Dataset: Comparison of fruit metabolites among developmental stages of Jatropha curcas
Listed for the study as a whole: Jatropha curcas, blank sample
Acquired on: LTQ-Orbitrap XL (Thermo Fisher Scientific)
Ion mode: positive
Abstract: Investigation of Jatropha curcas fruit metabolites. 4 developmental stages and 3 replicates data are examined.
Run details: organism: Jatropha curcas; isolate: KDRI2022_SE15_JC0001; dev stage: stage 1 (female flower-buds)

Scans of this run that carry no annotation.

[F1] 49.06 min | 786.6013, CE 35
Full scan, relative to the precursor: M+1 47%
485.5706,334; 502.4919,999; 506.5486,328; 519.1769,558; 520.2659,431; 524.2379,664; 672.5341,431; 675.6119,337; 731.4750,787; 732.3387,409; 767.1154,513; 767.7718,639; 768.6042,604; 769.4725,773

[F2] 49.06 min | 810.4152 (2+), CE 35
666.1065,146; 680.0916,534; 681.1094,115; 722.5952,144; 736.5849,999; 737.6016,179; 788.0827,139; 801.8051,167; 1065.4265,62; 1066.4725,53; 1164.5035,187; 1165.5010,134; 1166.5072,51; 1221.4556,63

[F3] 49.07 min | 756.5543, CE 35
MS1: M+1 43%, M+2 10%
249.1149,305; 478.4469,580; 495.6907,180; 496.5118,529; 500.2473,999; 501.2827,592; 502.4081,330; 517.9292,270; 553.8178,220; 643.3409,175; 696.2216,240; 737.5030,444; 738.4703,479; 739.5921,231

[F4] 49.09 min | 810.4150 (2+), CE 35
666.5237,69; 679.8213,283; 680.5016,299; 722.4104,86; 723.1849,78; 736.6107,999; 737.5639,160; 788.0679,150; 793.5640,80; 801.9985,111; 1065.4695,79; 1164.4166,192; 1165.5073,129; 1221.4049,77

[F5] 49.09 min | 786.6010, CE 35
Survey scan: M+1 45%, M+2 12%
251.0491,415; 267.0015,369; 484.0512,724; 502.4697,832; 506.4337,642; 519.6226,402; 524.3217,997; 536.5593,749; 643.7944,403; 675.4352,522; 731.4054,999; 749.2982,489; 759.4339,382; 769.6058,570

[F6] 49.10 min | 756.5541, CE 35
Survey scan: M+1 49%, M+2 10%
249.0007,428; 478.4377,672; 484.0376,228; 496.3553,999; 500.2904,836; 501.3900,677; 502.3471,379; 573.4296,415; 644.4498,306; 697.1737,199; 737.2231,770; 738.0455,197; 738.8607,466; 740.6614,281

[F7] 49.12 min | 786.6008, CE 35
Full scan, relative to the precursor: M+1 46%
502.3292,999; 506.3229,927; 507.2607,323; 519.3470,449; 520.0089,417; 524.4102,527; 672.5116,350; 695.6561,308; 731.3639,857; 766.1934,493; 767.4397,597; 768.5523,810; 769.5075,607; 771.5685,332

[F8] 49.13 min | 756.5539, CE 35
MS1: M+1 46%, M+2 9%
249.1156,383; 478.4424,319; 495.8433,332; 496.4658,471; 500.3222,999; 501.4681,527; 573.3188,219; 616.9590,218; 643.3844,357; 701.3491,245; 737.4626,958; 738.3498,541; 739.1946,331; 740.7587,244

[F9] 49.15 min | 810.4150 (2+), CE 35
666.0896,220; 679.8934,522; 680.5571,435; 722.6445,220; 736.3765,999; 737.0588,943; 787.8630,160; 788.5696,148; 793.6243,122; 801.8113,284; 1065.4933,144; 1164.4238,308; 1165.4969,194; 1221.4473,136

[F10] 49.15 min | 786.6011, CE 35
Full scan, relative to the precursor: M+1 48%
485.0302,317; 502.4600,999; 524.3733,778; 525.4958,279; 553.6722,391; 603.4288,363; 672.6018,305; 731.3661,706; 750.1135,293; 751.5771,285; 759.4612,382; 766.3364,453; 769.6000,541; 771.1091,388

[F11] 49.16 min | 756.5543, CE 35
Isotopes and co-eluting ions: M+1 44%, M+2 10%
478.4479,880; 496.4224,899; 500.3363,928; 501.2391,239; 502.2933,263; 518.2720,194; 553.4243,396; 575.5447,177; 643.6151,284; 706.6647,140; 737.1772,999; 738.6110,932; 739.5294,313; 740.3022,211

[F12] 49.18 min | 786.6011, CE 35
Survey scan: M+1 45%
486.0798,600; 502.4272,818; 503.3987,620; 507.3801,407; 520.3113,570; 524.3936,999; 559.0805,347; 675.5656,426; 731.0965,718; 731.8299,408; 759.2146,934; 767.5342,725; 769.4662,606; 771.3454,397

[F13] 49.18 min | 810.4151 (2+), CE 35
665.9275,75; 666.6387,61; 680.0431,473; 681.0781,103; 722.6540,100; 736.5719,999; 737.5619,230; 788.0364,135; 793.5533,74; 801.8441,149; 1065.4252,75; 1164.4653,197; 1165.5137,100; 1221.5200,67

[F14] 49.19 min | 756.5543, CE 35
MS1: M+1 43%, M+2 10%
235.0668,340; 249.1360,759; 429.0410,185; 478.3646,281; 495.3017,370; 496.2570,184; 500.4066,999; 501.2313,198; 518.3278,286; 525.7436,210; 697.2780,437; 711.5341,220; 737.2396,752; 739.0679,482

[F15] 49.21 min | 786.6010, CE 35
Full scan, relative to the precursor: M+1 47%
267.0533,234; 485.2938,266; 502.3956,999; 503.3841,242; 506.3916,272; 507.3719,361; 519.2504,200; 524.4993,523; 533.3192,299; 731.4573,675; 743.2254,207; 767.3256,459; 769.2349,458; 770.3798,265

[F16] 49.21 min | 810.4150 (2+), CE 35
666.0429,205; 680.0609,875; 681.0667,195; 722.7100,202; 736.3525,999; 737.0462,795; 737.9543,96; 788.0467,257; 793.1611,98; 801.7609,186; 1065.5286,134; 1164.4661,316; 1165.4963,204; 1221.4689,136

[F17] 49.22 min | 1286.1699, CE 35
1065.9478,999

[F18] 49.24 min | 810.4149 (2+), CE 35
666.1063,175; 680.0685,481; 681.1511,100; 722.5908,136; 736.6140,999; 737.5535,184; 787.8973,80; 788.5900,91; 801.7603,157; 1065.4056,95; 1164.4294,166; 1165.4476,121; 1221.5137,77; 1222.5444,66

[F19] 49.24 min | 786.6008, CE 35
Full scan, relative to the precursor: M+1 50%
281.0175,401; 485.3893,380; 502.2789,999; 506.3628,481; 519.1213,335; 524.2682,939; 525.4901,300; 548.2106,537; 558.7068,440; 673.4582,450; 731.4512,310; 766.2413,446; 767.5152,817; 771.5798,454

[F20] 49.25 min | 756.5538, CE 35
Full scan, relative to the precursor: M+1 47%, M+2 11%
249.0980,412; 424.7419,297; 425.8674,225; 478.4722,623; 496.4003,975; 500.3651,999; 541.6529,172; 644.4195,530; 691.4345,200; 719.8487,168; 720.5729,198; 737.4465,629; 738.6009,577; 739.5637,184

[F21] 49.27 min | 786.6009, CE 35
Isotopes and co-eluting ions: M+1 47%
267.1874,423; 486.0217,413; 502.3140,689; 503.3450,430; 519.1148,608; 524.4292,909; 548.1306,517; 673.3702,450; 731.4471,782; 767.5889,999; 768.7000,613; 769.5052,385; 770.5151,445; 771.4623,448

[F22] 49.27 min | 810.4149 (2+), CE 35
665.8769,95; 666.5240,82; 679.8854,340; 680.6526,319; 722.6534,147; 736.5582,999; 737.5487,218; 788.1490,149; 801.6965,135; 1065.4441,84; 1164.4265,181; 1165.5293,122; 1221.5383,91; 1222.5317,51

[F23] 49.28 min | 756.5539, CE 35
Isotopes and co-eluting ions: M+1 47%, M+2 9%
248.9995,160; 249.9728,155; 425.4777,160; 478.3293,846; 496.4100,591; 500.4793,943; 553.8444,230; 643.3725,363; 644.3948,404; 696.7089,269; 719.6975,228; 737.4482,999; 738.4165,219; 739.3682,182

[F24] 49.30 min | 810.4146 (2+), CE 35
666.1357,135; 679.8424,321; 680.5522,238; 722.4172,74; 723.1031,83; 736.6115,999; 737.5139,192; 788.0377,161; 789.1431,60; 801.7917,125; 1065.4744,95; 1164.4324,173; 1165.5564,120; 1221.4833,74

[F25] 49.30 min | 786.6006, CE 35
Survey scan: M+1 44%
485.2973,205; 502.3019,650; 506.5146,563; 519.3070,445; 520.4609,240; 524.5549,346; 533.2068,260; 559.2629,292; 644.5872,175; 675.4625,367; 731.4401,999; 759.4678,285; 768.8852,246; 769.8539,341

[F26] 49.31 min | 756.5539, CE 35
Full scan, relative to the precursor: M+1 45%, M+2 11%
249.1312,300; 477.5074,105; 487.0540,144; 496.3834,534; 500.3339,999; 501.3445,236; 518.2134,111; 573.7310,117; 584.4908,122; 601.3374,122; 643.3377,91; 737.3357,750; 738.3755,134; 739.5387,254

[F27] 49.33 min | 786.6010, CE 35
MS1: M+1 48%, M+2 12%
485.0773,421; 502.3194,999; 506.2913,412; 519.2662,482; 524.3510,548; 645.2995,304; 672.3920,358; 731.2728,844; 743.4257,292; 749.2761,312; 766.2852,419; 767.4477,309; 769.5809,507; 770.7744,379

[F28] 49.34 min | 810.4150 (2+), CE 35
666.0770,248; 680.0928,786; 681.0352,173; 722.6522,237; 736.3673,999; 737.0564,984; 788.1109,278; 793.1840,114; 801.8027,271; 1065.4081,121; 1164.4130,271; 1165.5013,141; 1166.5198,89; 1221.4548,132

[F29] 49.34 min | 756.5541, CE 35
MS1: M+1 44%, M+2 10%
234.7717,395; 249.0653,378; 264.3029,169; 490.5439,145; 496.4392,837; 497.2855,163; 500.3394,999; 573.4729,272; 651.3061,164; 655.2568,229; 697.4193,263; 737.4621,812; 738.8582,181; 739.7216,241

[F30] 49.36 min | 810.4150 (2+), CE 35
666.0323,208; 679.7700,471; 680.6025,521; 722.6805,246; 736.3829,999; 737.1226,935; 788.1082,226; 793.1054,88; 794.0452,81; 801.7967,200; 1065.3911,140; 1164.4713,294; 1165.4988,212; 1221.4707,131

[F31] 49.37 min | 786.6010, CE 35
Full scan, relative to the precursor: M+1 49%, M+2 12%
267.0584,822; 485.2777,569; 502.4024,506; 503.3729,430; 519.2727,590; 524.3083,710; 553.5684,603; 603.6990,423; 672.4023,458; 731.5187,574; 767.4888,403; 768.6719,578; 769.4919,999; 771.4931,333

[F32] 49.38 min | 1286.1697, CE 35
680.3855,466; 810.4501,525; 811.0853,630; 857.9059,84; 1051.4852,366; 1100.5408,628; 1267.9614,999

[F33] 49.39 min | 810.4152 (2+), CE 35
665.8895,75; 666.5851,79; 679.8383,259; 680.5117,301; 722.6319,129; 736.5905,999; 737.5405,192; 787.9901,155; 801.7339,132; 1065.4308,91; 1164.4734,180; 1165.5190,118; 1221.4331,80; 1222.4720,51

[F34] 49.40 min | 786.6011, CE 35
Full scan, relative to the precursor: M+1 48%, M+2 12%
267.1439,397; 502.2209,543; 506.5322,619; 519.2726,361; 524.3698,776; 536.6957,368; 603.4548,307; 674.6923,399; 675.5938,487; 731.5414,913; 766.4657,745; 767.7070,489; 769.3409,999; 771.5098,509

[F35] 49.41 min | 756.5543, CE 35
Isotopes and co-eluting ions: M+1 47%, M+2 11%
235.0529,307; 249.1168,579; 487.4173,225; 495.3707,246; 496.4462,894; 500.2848,999; 500.9914,198; 518.3210,264; 601.6326,331; 643.4305,285; 721.4240,260; 737.2441,862; 738.2527,795; 739.2410,261

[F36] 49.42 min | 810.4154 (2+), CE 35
666.0642,130; 680.0558,499; 681.0519,122; 722.6409,122; 736.5766,999; 737.5361,182; 788.0762,150; 793.5768,58; 801.6946,125; 994.4031,55; 1065.4225,76; 1164.4517,186; 1165.4500,109; 1221.4541,77

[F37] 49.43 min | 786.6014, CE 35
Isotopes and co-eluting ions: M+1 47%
267.1022,291; 484.7993,455; 502.3661,689; 506.3280,662; 519.1157,372; 520.2242,438; 524.2632,828; 536.6174,280; 553.9772,331; 731.1044,850; 767.2319,999; 768.3379,512; 769.4811,853; 771.0064,297

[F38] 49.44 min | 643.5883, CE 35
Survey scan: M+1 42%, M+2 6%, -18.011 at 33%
239.2106,88; 349.2851,122; 397.2159,69; 431.2440,119; 457.4842,70; 478.1373,123; 515.3622,67; 529.3773,160; 543.3669,79; 615.3549,477; 616.3781,66; 625.2814,999; 626.4275,292; 629.1712,102

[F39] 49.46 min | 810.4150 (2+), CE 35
666.0571,199; 680.0878,761; 681.0563,129; 722.5960,158; 723.5765,90; 736.3477,885; 737.0375,999; 788.0059,269; 793.2668,114; 801.7844,240; 1065.4460,138; 1164.4629,291; 1165.4633,151; 1221.5874,125

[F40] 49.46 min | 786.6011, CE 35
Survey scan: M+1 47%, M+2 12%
266.9544,192; 447.3691,236; 467.1783,198; 502.3000,541; 506.3055,268; 507.5739,236; 524.3641,360; 549.3378,230; 553.8430,457; 572.3834,199; 731.2906,999; 750.6291,287; 766.8723,688; 769.4946,519

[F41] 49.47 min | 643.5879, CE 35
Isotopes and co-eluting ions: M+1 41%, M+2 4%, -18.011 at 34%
195.0262,60; 333.3265,59; 349.3089,178; 387.3539,48; 431.4062,63; 449.4522,116; 529.4284,69; 545.4239,77; 583.5624,63; 598.7592,85; 607.4713,62; 615.3503,276; 625.2611,999; 626.3257,144

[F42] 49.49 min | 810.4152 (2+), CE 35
665.8495,73; 666.5889,69; 680.0859,537; 681.0568,109; 723.2071,85; 736.6038,999; 737.5996,165; 788.0974,178; 793.2809,75; 801.8159,137; 1065.4559,87; 1164.4653,198; 1165.5707,106; 1221.4915,76

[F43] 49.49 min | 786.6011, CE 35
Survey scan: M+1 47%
502.4083,393; 506.5087,378; 519.2551,290; 524.2737,581; 532.4418,299; 548.2737,349; 643.3847,334; 672.3268,306; 731.3818,999; 759.3792,352; 767.5317,322; 768.6929,316; 769.3881,800; 770.5783,268

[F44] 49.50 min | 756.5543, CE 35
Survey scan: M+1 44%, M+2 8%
235.0756,186; 425.3909,149; 473.4572,195; 478.3230,540; 496.3636,647; 500.3250,999; 573.4260,236; 622.8890,205; 625.2852,232; 651.5972,155; 732.8041,184; 737.7080,816; 738.8508,337; 739.5751,178

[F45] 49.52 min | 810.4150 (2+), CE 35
665.8015,58; 666.6018,74; 679.7845,219; 680.5323,291; 722.6103,113; 727.9313,62; 736.5839,999; 737.5654,172; 788.2630,145; 801.7560,146; 1065.4000,71; 1164.4678,170; 1165.5415,123; 1221.4495,92

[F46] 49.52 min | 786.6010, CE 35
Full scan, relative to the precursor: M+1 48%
268.3346,409; 502.4485,335; 503.2982,450; 507.2596,363; 519.2498,871; 520.1877,420; 524.4787,681; 731.4588,815; 741.9495,410; 753.5502,370; 766.9349,999; 768.4216,623; 769.4995,605; 771.3077,594

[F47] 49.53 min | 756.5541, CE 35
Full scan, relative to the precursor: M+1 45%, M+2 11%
234.9151,176; 249.0265,173; 424.4967,199; 478.3962,675; 496.3690,999; 500.4025,693; 518.3408,188; 643.4883,229; 674.2256,217; 737.3549,413; 738.1669,234; 739.1414,354; 739.8621,436; 740.7330,173

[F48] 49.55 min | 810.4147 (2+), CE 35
666.0941,248; 680.0906,825; 681.1448,141; 722.6734,165; 736.4034,999; 737.0294,882; 788.0629,259; 793.1785,104; 801.7269,215; 1065.4368,126; 1066.4547,89; 1164.4971,300; 1165.4995,205; 1221.5603,143

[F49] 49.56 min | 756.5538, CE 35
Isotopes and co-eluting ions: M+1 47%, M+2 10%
235.1504,667; 236.1562,288; 248.9817,245; 250.1651,306; 487.8567,300; 496.3464,471; 500.3643,999; 518.1384,578; 573.4180,510; 615.4319,222; 737.4131,631; 738.1207,401; 739.1407,283; 740.0209,323

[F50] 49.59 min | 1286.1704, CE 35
586.4709,244; 811.0794,999; 1008.6639,374; 1164.5374,350; 1222.4893,344; 1250.5444,459

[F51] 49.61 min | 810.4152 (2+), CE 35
666.1043,207; 679.8849,499; 680.5394,444; 722.5941,233; 736.3541,999; 737.1183,975; 787.8140,145; 788.5142,171; 793.1849,107; 801.7394,171; 1065.4689,122; 1164.5005,312; 1165.5126,202; 1221.4058,122

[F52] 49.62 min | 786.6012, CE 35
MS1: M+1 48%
267.1152,583; 502.2155,923; 506.3936,470; 519.3820,607; 520.3367,575; 524.3627,999; 548.4800,988; 672.3245,393; 731.2662,460; 751.1815,462; 766.8804,695; 767.5249,451; 769.4254,567; 771.1924,420

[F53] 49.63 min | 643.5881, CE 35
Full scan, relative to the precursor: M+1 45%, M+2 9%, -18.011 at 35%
333.2941,116; 431.2406,106; 436.4570,106; 531.4464,61; 532.3630,67; 545.5569,63; 582.9124,90; 599.3813,69; 601.4489,90; 615.4062,231; 616.3012,76; 624.7916,212; 625.4489,999; 626.3812,79

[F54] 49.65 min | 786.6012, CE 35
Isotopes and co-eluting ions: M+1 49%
484.0423,195; 502.2839,748; 506.3462,489; 519.2115,436; 524.5495,419; 525.6221,176; 623.7200,167; 666.8740,259; 731.5789,284; 759.4456,245; 766.3837,186; 767.1108,265; 768.2750,999; 771.2125,224

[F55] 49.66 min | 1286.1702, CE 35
688.2394,999; 810.4629,465; 1122.7545,516; 1228.7897,672

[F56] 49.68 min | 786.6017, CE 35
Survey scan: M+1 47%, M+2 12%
267.1225,511; 456.5294,251; 502.2413,733; 506.6019,370; 524.4494,669; 532.6820,303; 672.5674,273; 713.6083,300; 731.3330,999; 759.2935,619; 767.8635,249; 768.6447,664; 769.6798,447; 771.2343,549

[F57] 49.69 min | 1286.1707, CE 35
479.4151,784; 728.5880,571; 801.7944,654; 810.5864,999; 1259.1587,386; 1268.7346,285

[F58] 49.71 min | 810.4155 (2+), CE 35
665.8990,135; 666.5605,135; 680.0630,788; 681.0363,175; 722.6849,217; 736.3808,999; 737.1088,899; 788.2062,216; 793.1915,109; 801.8666,265; 1065.4825,139; 1164.4092,310; 1165.5242,205; 1221.5137,110

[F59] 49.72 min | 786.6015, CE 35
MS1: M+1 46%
502.3211,999; 506.3785,850; 519.2362,464; 520.0445,324; 524.4279,711; 525.2284,332; 554.4460,327; 643.8586,330; 731.3493,896; 743.2915,524; 767.2479,381; 768.7546,327; 769.5190,807; 770.4783,550

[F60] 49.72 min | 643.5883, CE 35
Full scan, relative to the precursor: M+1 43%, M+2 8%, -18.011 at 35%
392.4162,78; 431.1666,143; 478.2502,61; 517.1349,66; 543.4550,60; 555.7079,87; 598.9512,96; 607.0611,88; 611.1968,73; 615.1592,317; 616.3336,130; 625.2526,999; 626.3664,137; 627.4415,88

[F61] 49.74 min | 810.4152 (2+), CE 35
666.0507,184; 679.8430,470; 680.5530,543; 722.5190,115; 736.3882,999; 737.0330,848; 737.9887,106; 787.8179,143; 788.4852,164; 802.0235,212; 1065.4080,134; 1164.3951,258; 1165.4319,192; 1221.4772,99

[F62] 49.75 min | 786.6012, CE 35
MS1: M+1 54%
266.9230,797; 502.3080,523; 519.1685,607; 524.4547,818; 554.2886,631; 711.5195,490; 731.0733,503; 751.0645,481; 759.0060,499; 766.1484,625; 767.1940,856; 768.1384,725; 769.4189,600; 771.2867,999

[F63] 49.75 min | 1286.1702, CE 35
372.4575,62; 543.4821,158; 793.3619,314; 810.9170,999; 1220.9714,288; 1268.6130,163

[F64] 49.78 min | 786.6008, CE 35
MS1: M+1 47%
502.3673,379; 506.3342,119; 519.3083,220; 520.2449,240; 524.2183,319; 554.9012,187; 559.9571,125; 674.0110,151; 731.4534,999; 759.5436,148; 767.0984,452; 768.2095,387; 769.2181,486; 771.0504,161

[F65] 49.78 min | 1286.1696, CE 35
679.9083,999; 810.4700,774; 1014.7108,166; 1065.9469,204; 1232.6511,569

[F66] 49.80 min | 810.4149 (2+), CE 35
665.9078,72; 666.5657,67; 679.7892,299; 680.5226,317; 722.5934,121; 736.6112,999; 737.6107,191; 788.1221,135; 793.1061,69; 801.7609,141; 1065.3757,83; 1164.5278,225; 1165.5269,103; 1221.4850,68

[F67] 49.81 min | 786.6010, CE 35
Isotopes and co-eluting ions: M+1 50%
267.0500,205; 502.3659,570; 506.5478,217; 519.3344,625; 520.2295,272; 524.3776,411; 673.3633,240; 675.4110,230; 731.4088,999; 741.0820,203; 766.4434,404; 767.4498,496; 768.4008,732; 769.5285,762

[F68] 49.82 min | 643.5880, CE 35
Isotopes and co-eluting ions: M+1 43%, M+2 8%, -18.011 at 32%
387.2676,102; 392.3063,71; 431.3146,86; 436.3342,77; 483.4470,84; 531.4018,72; 555.5213,86; 597.4504,100; 599.3115,73; 614.2739,141; 615.2283,475; 616.4825,114; 625.3365,999; 626.5055,128

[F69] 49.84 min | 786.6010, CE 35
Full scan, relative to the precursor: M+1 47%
506.4392,433; 520.6690,363; 524.3861,812; 547.9727,517; 554.1318,579; 731.2263,665; 743.5222,461; 749.8995,434; 759.5549,424; 767.4678,369; 768.4662,624; 769.3905,999; 770.4455,379; 771.3377,617

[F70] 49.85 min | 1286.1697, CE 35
497.4757,550; 801.7474,225; 810.3635,999; 1074.2173,235; 1240.3306,472

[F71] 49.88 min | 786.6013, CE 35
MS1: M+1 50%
267.0265,548; 502.2716,722; 519.1988,792; 520.2292,251; 524.4786,389; 674.6222,392; 675.5228,361; 731.4824,999; 744.2711,318; 766.2834,258; 767.3759,612; 768.4948,295; 769.3737,614; 771.7377,275

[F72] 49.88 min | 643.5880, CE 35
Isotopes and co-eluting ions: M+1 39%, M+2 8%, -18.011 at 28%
254.1974,60; 333.2265,107; 377.1090,92; 389.4321,61; 413.4501,67; 431.0909,126; 478.3848,72; 543.3483,77; 562.3278,67; 597.1403,57; 610.7251,89; 615.2805,327; 625.3184,999; 627.6268,81

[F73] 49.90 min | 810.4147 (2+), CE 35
666.0085,197; 680.1144,859; 681.1281,125; 722.6580,215; 736.4124,999; 737.1094,926; 788.1092,240; 793.6354,99; 801.9673,181; 1065.4231,151; 1164.4493,319; 1165.4897,168; 1221.4888,145; 1222.5376,90

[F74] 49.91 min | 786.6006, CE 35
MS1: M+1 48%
267.0169,348; 484.3265,294; 485.1610,365; 502.4318,659; 519.2842,642; 520.3743,306; 524.3281,811; 536.5322,308; 675.1428,311; 731.4120,999; 767.3173,391; 768.2411,739; 769.1329,446; 769.7386,341

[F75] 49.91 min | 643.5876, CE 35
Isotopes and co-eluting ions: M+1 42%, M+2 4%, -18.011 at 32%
391.3559,53; 429.2418,66; 431.2029,74; 477.4574,51; 478.1620,42; 479.3646,44; 485.2389,44; 545.0909,54; 555.2161,53; 611.2288,47; 615.2339,240; 616.3433,41; 625.3494,999; 626.4601,91

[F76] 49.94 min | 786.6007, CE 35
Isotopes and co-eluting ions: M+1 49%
267.0562,628; 502.4655,728; 506.4495,395; 521.1429,537; 524.3567,853; 674.9615,465; 731.4644,710; 759.6472,452; 765.9792,474; 766.7726,529; 767.6624,640; 768.5470,779; 769.6298,999; 771.5397,719

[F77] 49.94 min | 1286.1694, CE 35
419.3133,304; 571.5804,999; 707.4280,325

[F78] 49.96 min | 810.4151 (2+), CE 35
665.9706,110; 666.5815,68; 680.0266,516; 681.0183,125; 722.6782,164; 736.5843,999; 737.4952,255; 788.0799,177; 793.5368,76; 801.9825,180; 1065.4258,70; 1164.4469,204; 1165.4403,144; 1221.4695,84

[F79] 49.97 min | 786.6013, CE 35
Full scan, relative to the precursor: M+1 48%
267.1649,350; 502.4587,999; 506.2757,310; 519.2998,376; 524.3977,555; 675.3522,394; 731.2491,629; 765.8605,279; 766.8092,392; 767.6455,564; 768.6867,388; 769.5922,544; 770.8322,393; 771.5708,557

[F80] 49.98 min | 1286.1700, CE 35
680.0566,259; 728.7540,443; 800.8452,202; 810.6039,999; 811.2615,204; 1184.8029,683

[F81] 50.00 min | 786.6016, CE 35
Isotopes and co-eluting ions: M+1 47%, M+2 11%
266.9254,453; 502.5124,920; 519.1804,999; 520.6680,356; 524.4648,510; 547.9130,286; 675.4285,350; 731.4243,750; 732.2501,288; 766.8746,473; 767.4987,340; 768.4458,376; 769.4666,619; 771.4895,450

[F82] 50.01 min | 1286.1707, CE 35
811.0262,999; 950.9482,494; 957.4933,172; 1057.2791,214; 1268.4075,113

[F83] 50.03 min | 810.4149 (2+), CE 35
666.5699,117; 679.7766,507; 680.5309,511; 722.6027,242; 736.3102,999; 736.9172,853; 737.5887,343; 787.8651,185; 788.5602,221; 801.7216,201; 1065.4543,137; 1164.4445,380; 1165.5011,237; 1221.4214,126

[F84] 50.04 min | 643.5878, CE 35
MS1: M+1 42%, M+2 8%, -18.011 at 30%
391.2957,49; 430.3668,30; 455.2466,56; 484.4271,34; 553.7425,25; 614.1334,118; 615.3030,53; 623.3782,38; 624.4916,219; 625.3823,999; 626.4962,41; 627.2735,61; 632.8351,25; 642.0551,41

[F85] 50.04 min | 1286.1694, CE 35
496.4661,999; 773.5765,689; 801.4213,427; 980.6289,843; 1267.5712,586

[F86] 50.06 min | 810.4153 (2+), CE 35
666.1033,214; 679.8658,484; 680.5296,441; 723.0994,152; 736.3852,999; 737.0451,937; 737.9598,112; 788.0876,236; 793.5179,99; 801.8120,257; 1065.4204,120; 1164.4277,297; 1165.4913,182; 1221.3992,102

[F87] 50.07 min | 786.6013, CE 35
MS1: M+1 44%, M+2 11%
267.0858,407; 502.2072,410; 503.3135,195; 506.2648,169; 519.1480,391; 520.9846,282; 523.7679,218; 524.5609,397; 533.4445,221; 675.5803,179; 702.0370,170; 731.4119,999; 767.8362,672; 769.2420,803

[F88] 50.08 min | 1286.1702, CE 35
433.9833,999; 756.1838,479; 1121.5439,599; 1267.4648,409

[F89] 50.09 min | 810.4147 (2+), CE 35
666.0853,124; 680.0452,500; 681.0052,97; 722.6290,127; 736.5710,999; 737.5059,220; 788.0257,172; 793.1169,56; 801.7764,122; 1065.4641,83; 1164.5051,200; 1165.5676,98; 1221.5378,75; 1222.5791,46

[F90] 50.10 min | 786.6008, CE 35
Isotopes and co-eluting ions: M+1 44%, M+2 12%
267.0451,688; 485.1912,399; 486.1731,320; 502.1516,353; 506.3479,321; 519.1986,514; 520.2197,579; 523.7672,310; 524.4470,404; 553.6705,353; 731.6063,999; 766.5190,621; 767.5128,663; 769.4294,640

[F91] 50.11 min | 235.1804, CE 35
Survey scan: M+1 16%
86.0299,999; 87.0817,613; 151.1219,43; 166.1388,341
